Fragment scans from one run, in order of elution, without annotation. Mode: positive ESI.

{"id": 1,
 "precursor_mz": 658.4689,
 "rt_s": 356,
 "peakList": {"163.053": 11,"242.282": 10,"242.848": 13,"244.219": 14,"244.261": 100,"245.265": 24,"298.937": 10,"437.194": 14,"453.093": 11,"522.729": 11}}

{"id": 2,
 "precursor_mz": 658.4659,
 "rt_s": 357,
 "peakList": {"225.147": 18,"244.263": 100,"245.263": 47,"304.281": 11,"304.840": 12,"329.244": 12,"356.159": 11,"437.197": 18,"567.091": 12,"620.152": 11}}

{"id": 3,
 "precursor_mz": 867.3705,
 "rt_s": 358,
 "peakList": {"214.016": 9,"214.217": 9,"336.141": 9,"420.187": 9,"437.191": 17,"453.165": 100,"454.178": 53,"456.828": 10,"523.143": 9,"579.007": 9}}

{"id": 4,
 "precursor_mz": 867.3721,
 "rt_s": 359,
 "peakList": {"133.084": 5,"326.314": 7,"358.917": 4,"392.662": 5,"437.190": 8,"453.165": 100,"454.169": 26,"455.168": 19,"519.212": 4,"590.490": 4}}

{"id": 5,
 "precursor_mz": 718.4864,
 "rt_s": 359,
 "peakList": {"183.076": 5,"238.002": 7,"304.232": 5,"304.241": 9,"304.283": 100,"304.353": 5,"305.285": 30,"437.193": 15,"575.501": 7,"577.513": 9}}

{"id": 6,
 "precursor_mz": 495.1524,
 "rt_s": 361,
 "peakList": {"125.998": 10,"172.875": 10,"204.075": 13,"204.990": 12,"255.159": 10,"300.989": 11,"303.118": 13,"383.141": 12,"437.191": 100,"438.192": 43}}

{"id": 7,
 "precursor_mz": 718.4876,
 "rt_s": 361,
 "peakList": {"185.039": 7,"187.149": 8,"256.261": 13,"304.285": 100,"305.284": 17,"437.189": 22,"438.187": 17,"439.194": 9,"576.507": 11,"577.512": 10}}

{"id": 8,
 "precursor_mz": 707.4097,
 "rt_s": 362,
 "peakList": {"184.072": 25,"186.074": 10,"216.126": 10,"295.151": 10,"315.178": 12,"437.192": 100,"438.193": 19,"440.203": 11,"453.158": 10,"478.997": 10}}

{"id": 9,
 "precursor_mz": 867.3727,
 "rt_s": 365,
 "peakList": {"437.194": 4,"453.168": 100,"454.170": 33,"455.170": 14,"456.169": 4}}

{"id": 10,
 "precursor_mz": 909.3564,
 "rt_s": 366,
 "peakList": {"175.135": 4,"243.093": 4,"437.192": 100,"438.198": 30,"439.195": 5,"475.155": 4,"491.131": 8,"495.151": 23,"497.152": 9,"499.163": 17}}

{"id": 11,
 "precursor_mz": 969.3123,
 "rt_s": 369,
 "peakList": {"437.192": 100,"438.195": 18,"439.190": 14,"455.189": 8,"486.733": 7,"531.116": 11,"553.825": 9,"568.304": 7,"626.952": 9,"862.734": 7}}

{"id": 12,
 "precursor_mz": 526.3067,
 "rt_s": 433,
 "peakList": {"88.036": 17,"98.985": 19,"142.947": 17,"155.038": 19,"185.983": 29,"242.278": 32,"341.304": 100,"342.308": 60,"344.195": 16,"421.265": 18}}

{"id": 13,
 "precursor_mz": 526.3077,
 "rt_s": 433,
 "peakList": {"95.084": 11,"98.982": 14,"144.042": 12,"155.005": 16,"184.072": 13,"185.987": 15,"341.302": 100,"342.305": 38,"354.297": 13,"355.304": 14}}

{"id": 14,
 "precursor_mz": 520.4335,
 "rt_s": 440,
 "peakList": {"99.112": 9,"143.118": 10,"184.072": 16,"186.139": 9,"242.282": 100,"243.282": 33,"244.290": 10,"246.158": 10,"301.137": 10,"422.194": 9}}

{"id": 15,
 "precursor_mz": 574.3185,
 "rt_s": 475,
 "peakList": {"119.084": 100,"120.087": 30,"130.037": 15,"144.049": 15,"145.032": 16,"227.108": 19,"251.090": 15,"263.124": 19,"271.133": 23,"309.126": 16}}

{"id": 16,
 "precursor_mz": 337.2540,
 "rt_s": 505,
 "peakList": {"99.043": 13,"109.103": 13,"136.140": 13,"154.121": 13,"194.083": 22,"202.106": 15,"219.127": 14,"222.094": 13,"224.128": 100,"225.134": 82}}

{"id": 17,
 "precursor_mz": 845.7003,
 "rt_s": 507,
 "peakList": {"115.075": 11,"184.073": 100,"185.075": 12,"186.074": 10,"648.077": 10,"661.609": 14,"662.620": 15,"666.484": 11,"765.986": 10,"789.502": 10}}

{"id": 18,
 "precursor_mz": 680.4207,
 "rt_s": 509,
 "peakList": {"184.113": 3,"323.175": 6,"325.193": 4,"417.175": 3,"435.177": 5,"495.267": 4,"543.455": 3,"551.329": 4,"607.392": 5,"680.422": 100}}

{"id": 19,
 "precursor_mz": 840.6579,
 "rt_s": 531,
 "peakList": {"184.071": 100,"576.504": 16,"577.517": 28,"656.598": 26,"695.649": 16,"780.596": 23,"782.570": 19,"783.560": 21,"837.686": 23,"840.658": 23}}

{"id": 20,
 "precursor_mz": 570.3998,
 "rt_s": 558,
 "peakList": {"89.058": 16,"102.095": 18,"159.079": 16,"205.086": 35,"205.124": 17,"224.099": 16,"251.090": 100,"252.096": 31,"269.102": 19,"383.258": 16}}

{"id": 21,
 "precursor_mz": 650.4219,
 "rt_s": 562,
 "peakList": {"264.268": 100,"265.268": 26,"282.343": 13,"283.283": 15,"284.155": 13,"285.179": 20,"288.163": 14,"334.169": 17,"389.278": 16,"547.409": 14}}

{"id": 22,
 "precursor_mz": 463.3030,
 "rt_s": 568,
 "peakList": {"81.070": 28,"133.100": 18,"141.055": 27,"182.054": 35,"194.071": 16,"301.068": 17,"346.183": 18,"351.176": 23,"352.184": 29,"463.305": 100}}

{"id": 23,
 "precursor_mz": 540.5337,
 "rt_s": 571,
 "peakList": {"163.108": 22,"190.129": 22,"256.263": 38,"264.121": 100,"281.142": 23,"282.280": 39,"283.285": 24,"285.293": 25,"522.528": 23,"540.537": 37}}

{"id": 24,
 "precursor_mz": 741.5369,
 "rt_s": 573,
 "peakList": {"107.088": 31,"146.979": 20,"184.073": 100,"195.004": 20,"556.505": 30,"558.486": 35,"599.497": 20,"601.518": 38,"603.531": 68,"682.476": 40}}

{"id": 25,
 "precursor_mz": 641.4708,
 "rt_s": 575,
 "peakList": {"234.147": 72,"235.149": 30,"262.142": 45,"274.145": 21,"280.153": 94,"281.156": 24,"284.121": 19,"302.140": 18,"320.149": 100,"584.395": 18}}

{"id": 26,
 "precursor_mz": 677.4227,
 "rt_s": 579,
 "peakList": {"233.078": 14,"495.263": 15,"505.276": 18,"551.326": 14,"607.381": 21,"617.401": 22,"618.395": 18,"619.418": 14,"674.471": 15,"677.426": 100}}

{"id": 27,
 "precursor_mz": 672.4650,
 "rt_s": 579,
 "peakList": {"207.101": 27,"233.082": 11,"235.097": 19,"261.074": 26,"279.084": 100,"280.092": 18,"290.138": 17,"297.098": 62,"353.154": 24,"670.608": 16}}

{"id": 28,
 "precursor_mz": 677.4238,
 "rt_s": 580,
 "peakList": {"279.088": 24,"495.260": 87,"505.281": 21,"551.322": 24,"607.384": 25,"617.395": 43,"618.407": 19,"663.460": 18,"674.453": 31,"677.427": 100}}

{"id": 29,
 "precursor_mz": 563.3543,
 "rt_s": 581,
 "peakList": {"179.070": 39,"197.080": 97,"236.127": 50,"254.136": 44,"282.279": 40,"448.267": 42,"501.374": 40,"560.391": 100,"561.395": 49,"563.361": 66}}

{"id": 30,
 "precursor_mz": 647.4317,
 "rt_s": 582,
 "peakList": {"234.149": 51,"244.132": 38,"264.265": 100,"265.274": 34,"282.278": 34,"534.303": 37,"586.408": 62,"630.616": 35,"645.410": 44,"647.435": 42}}

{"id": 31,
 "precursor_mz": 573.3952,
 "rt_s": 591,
 "peakList": {"202.122": 28,"220.132": 31,"248.127": 83,"266.138": 74,"288.120": 33,"400.246": 40,"460.267": 65,"512.369": 56,"513.372": 24,"573.394": 100}}

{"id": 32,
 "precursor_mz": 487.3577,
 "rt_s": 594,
 "peakList": {"196.121": 14,"262.103": 16,"263.115": 17,"374.228": 91,"375.229": 30,"375.317": 12,"376.226": 16,"377.193": 12,"484.472": 14,"487.358": 100}}

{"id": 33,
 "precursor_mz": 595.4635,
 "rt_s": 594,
 "peakList": {"145.063": 12,"203.133": 12,"309.328": 19,"310.310": 100,"311.311": 17,"327.342": 25,"328.336": 13,"337.248": 11,"356.260": 11,"593.433": 14}}

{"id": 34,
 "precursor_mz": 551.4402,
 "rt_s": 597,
 "peakList": {"225.127": 29,"264.269": 100,"282.278": 25,"283.312": 18,"298.340": 20,"299.346": 17,"333.144": 20,"337.245": 25,"355.260": 29,"467.378": 31}}

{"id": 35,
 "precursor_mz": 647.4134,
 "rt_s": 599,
 "peakList": {"101.073": 23,"235.131": 34,"251.102": 18,"263.119": 36,"264.270": 100,"282.276": 22,"283.284": 26,"535.288": 28,"645.640": 24,"647.409": 78}}

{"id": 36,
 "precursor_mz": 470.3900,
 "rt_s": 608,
 "peakList": {"163.081": 23,"193.200": 19,"213.110": 23,"224.006": 25,"251.206": 25,"282.701": 21,"296.211": 19,"318.825": 22,"453.348": 21,"470.389": 100}}

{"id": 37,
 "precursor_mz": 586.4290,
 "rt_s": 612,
 "peakList": {"137.061": 23,"165.053": 29,"167.068": 28,"177.087": 24,"178.089": 27,"193.049": 43,"211.059": 100,"213.076": 81,"267.118": 41,"584.618": 26}}

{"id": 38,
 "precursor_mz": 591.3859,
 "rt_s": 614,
 "peakList": {"193.049": 14,"213.074": 31,"309.326": 22,"310.310": 100,"311.313": 31,"327.336": 21,"535.336": 15,"588.546": 22,"589.557": 17,"591.386": 73}}

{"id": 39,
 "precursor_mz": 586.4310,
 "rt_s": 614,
 "peakList": {"121.063": 24,"177.092": 26,"193.047": 31,"211.058": 100,"212.062": 28,"213.073": 28,"213.113": 19,"221.112": 28,"269.303": 18,"282.283": 29}}

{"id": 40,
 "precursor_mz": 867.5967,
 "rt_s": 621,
 "peakList": {"117.088": 26,"372.183": 55,"390.192": 100,"391.195": 42,"392.195": 29,"446.253": 31,"447.257": 27,"506.284": 25,"666.469": 21,"725.555": 19}}

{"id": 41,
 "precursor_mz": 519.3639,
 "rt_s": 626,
 "peakList": {"109.062": 9,"110.069": 6,"123.043": 5,"154.054": 5,"183.056": 6,"264.263": 7,"295.109": 9,"307.108": 9,"407.238": 33,"519.363": 100}}

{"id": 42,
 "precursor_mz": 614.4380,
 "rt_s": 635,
 "peakList": {"175.096": 16,"239.086": 18,"240.096": 17,"249.071": 27,"253.109": 23,"267.084": 19,"281.103": 24,"502.308": 35,"503.311": 35,"614.436": 100}}

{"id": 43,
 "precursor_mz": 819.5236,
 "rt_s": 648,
 "peakList": {"133.088": 34,"184.072": 100,"277.110": 24,"283.119": 33,"323.121": 39,"379.171": 24,"618.615": 24,"816.555": 44,"817.571": 34,"819.520": 96}}

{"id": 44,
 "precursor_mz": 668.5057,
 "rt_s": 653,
 "peakList": {"204.148": 14,"206.144": 14,"222.229": 16,"235.097": 30,"252.267": 18,"261.073": 30,"275.196": 17,"279.086": 100,"280.085": 30,"297.092": 30}}

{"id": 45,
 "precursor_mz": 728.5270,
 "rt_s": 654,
 "peakList": {"207.099": 22,"217.081": 12,"235.094": 30,"261.073": 19,"279.083": 100,"280.086": 26,"297.095": 64,"353.156": 60,"409.220": 16,"542.485": 15}}

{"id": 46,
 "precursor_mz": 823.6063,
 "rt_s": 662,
 "peakList": {"333.152": 28,"334.164": 100,"335.163": 41,"352.180": 40,"374.159": 84,"375.163": 26,"392.165": 39,"448.230": 58,"449.239": 29,"464.294": 27}}

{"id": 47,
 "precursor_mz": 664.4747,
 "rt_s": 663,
 "peakList": {"87.041": 16,"117.091": 16,"203.127": 29,"258.163": 15,"311.302": 15,"647.659": 15,"662.495": 100,"662.560": 18,"662.595": 17,"662.613": 19}}

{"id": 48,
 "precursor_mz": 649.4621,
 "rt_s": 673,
 "peakList": {"213.072": 36,"264.269": 39,"282.275": 23,"536.342": 11,"537.347": 11,"589.443": 22,"589.539": 19,"592.488": 11,"647.449": 100,"649.460": 66}}

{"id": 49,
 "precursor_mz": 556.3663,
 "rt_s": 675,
 "peakList": {"83.081": 44,"111.116": 37,"205.118": 41,"219.121": 41,"226.955": 39,"228.260": 40,"279.149": 37,"283.098": 41,"283.326": 53,"554.569": 100}}

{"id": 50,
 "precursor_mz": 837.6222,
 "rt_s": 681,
 "peakList": {"203.124": 11,"300.156": 13,"318.170": 12,"328.153": 12,"346.165": 98,"347.167": 16,"364.176": 100,"365.180": 22,"476.300": 22,"780.555": 12}}

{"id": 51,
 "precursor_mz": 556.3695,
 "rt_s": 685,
 "peakList": {"133.077": 37,"141.056": 23,"143.066": 27,"169.048": 100,"283.265": 27,"285.001": 24,"553.563": 24,"553.631": 23,"554.504": 31,"554.560": 38}}

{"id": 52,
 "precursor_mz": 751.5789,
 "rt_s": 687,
 "peakList": {"251.090": 11,"256.132": 12,"302.136": 13,"320.147": 100,"321.148": 24,"338.158": 14,"450.282": 10,"709.377": 19,"710.381": 9,"711.377": 15}}

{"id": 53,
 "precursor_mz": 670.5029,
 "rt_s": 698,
 "peakList": {"87.045": 15,"101.093": 17,"204.134": 23,"205.133": 15,"277.127": 22,"307.244": 15,"309.211": 18,"384.396": 15,"558.380": 23,"670.505": 100}}

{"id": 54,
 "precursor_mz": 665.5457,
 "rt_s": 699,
 "peakList": {"119.083": 8,"122.071": 9,"202.120": 11,"204.138": 72,"205.141": 12,"248.127": 12,"276.123": 100,"277.122": 29,"294.134": 20,"662.463": 9}}

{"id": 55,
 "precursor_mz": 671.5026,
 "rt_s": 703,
 "peakList": {"165.089": 11,"204.142": 13,"277.126": 18,"278.116": 14,"293.309": 12,"447.259": 13,"558.376": 40,"559.377": 27,"560.390": 11,"671.506": 100}}

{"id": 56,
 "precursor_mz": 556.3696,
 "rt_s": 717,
 "peakList": {"87.044": 15,"207.219": 16,"252.269": 21,"255.290": 27,"264.269": 100,"265.269": 38,"282.278": 19,"357.067": 15,"547.444": 13,"554.568": 34}}

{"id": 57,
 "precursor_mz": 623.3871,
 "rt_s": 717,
 "peakList": {"149.095": 28,"307.113": 16,"313.277": 14,"399.132": 28,"455.198": 63,"511.262": 100,"512.259": 23,"567.328": 30,"568.329": 18,"623.385": 20}}

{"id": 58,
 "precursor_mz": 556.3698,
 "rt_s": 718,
 "peakList": {"161.079": 27,"166.088": 17,"264.267": 100,"265.272": 23,"327.203": 26,"355.200": 19,"518.500": 23,"537.516": 18,"554.433": 21,"554.579": 24}}

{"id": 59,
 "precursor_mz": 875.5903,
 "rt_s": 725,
 "peakList": {"186.140": 18,"293.213": 15,"323.112": 24,"324.112": 14,"379.181": 25,"660.637": 16,"747.497": 18,"872.624": 31,"873.637": 38,"875.588": 100}}

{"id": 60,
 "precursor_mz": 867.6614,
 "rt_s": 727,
 "peakList": {"305.100": 32,"323.114": 100,"341.119": 28,"344.153": 20,"362.157": 49,"379.171": 37,"380.174": 82,"397.188": 42,"436.232": 24,"509.313": 39}}

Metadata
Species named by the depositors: Homo sapiens
Mass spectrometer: maXis
Preparation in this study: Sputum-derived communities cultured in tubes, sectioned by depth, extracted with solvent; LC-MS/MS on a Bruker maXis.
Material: sputum culture section
Study: 3D WinCF Tubes
Repository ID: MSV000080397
